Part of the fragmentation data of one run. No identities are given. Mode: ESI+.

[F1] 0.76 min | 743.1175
mz:623.030 int:12; mz:622.029 int:100; mz:540.011 int:4; mz:122.094 int:18; mz:105.070 int:18

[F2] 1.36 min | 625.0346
mz:623.031 int:18; mz:622.029 int:100; mz:540.006 int:11

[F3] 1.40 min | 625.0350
mz:623.032 int:17; mz:622.029 int:100; mz:558.016 int:4; mz:540.006 int:11

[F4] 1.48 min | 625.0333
mz:623.032 int:18; mz:622.029 int:100; mz:558.017 int:4; mz:540.007 int:11; mz:477.989 int:5

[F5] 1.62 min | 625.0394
mz:623.032 int:19; mz:622.028 int:100; mz:540.006 int:11; mz:477.990 int:5

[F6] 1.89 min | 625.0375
mz:623.032 int:18; mz:622.029 int:100; mz:558.017 int:4; mz:540.006 int:12; mz:477.990 int:4

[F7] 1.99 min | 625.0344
mz:623.031 int:20; mz:622.029 int:100; mz:540.006 int:12; mz:477.988 int:4

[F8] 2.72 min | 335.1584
mz:335.157 int:100; mz:237.115 int:5; mz:236.110 int:23; mz:235.107 int:86; mz:189.101 int:7; mz:163.084 int:5; mz:135.054 int:18; mz:123.042 int:6

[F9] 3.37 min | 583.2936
mz:583.295 int:100; mz:541.335 int:3; mz:526.286 int:6; mz:525.287 int:8; mz:365.177 int:3; mz:245.110 int:4; mz:234.135 int:2; mz:213.116 int:3; mz:136.074 int:3; mz:129.101 int:3; mz:116.070 int:5; mz:86.096 int:2

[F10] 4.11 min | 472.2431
mz:348.155 int:6; mz:347.159 int:27; mz:303.166 int:20; mz:215.145 int:5; mz:181.110 int:7; mz:180.101 int:100; mz:168.062 int:9; mz:109.097 int:5; mz:105.071 int:5

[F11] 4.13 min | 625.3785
mz:623.031 int:26; mz:622.029 int:100; mz:540.005 int:13; mz:477.989 int:5

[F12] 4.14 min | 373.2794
mz:373.279 int:100; mz:356.284 int:6; mz:355.267 int:14; mz:270.191 int:5; mz:269.196 int:5; mz:224.173 int:16; mz:168.138 int:7; mz:150.127 int:4; mz:143.086 int:5; mz:128.078 int:10; mz:99.055 int:6

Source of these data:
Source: Mus musculus
Mass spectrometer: maXis
Material: fecal pellet
Extract: 50% methanol
Time: post-injection day 9
Method: C18 UHPLC maXis positive
Genotype: ChAT-Cre
Latitude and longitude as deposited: 34.15 N, 118.14 W
Treatment: DREADD stimulation
Study: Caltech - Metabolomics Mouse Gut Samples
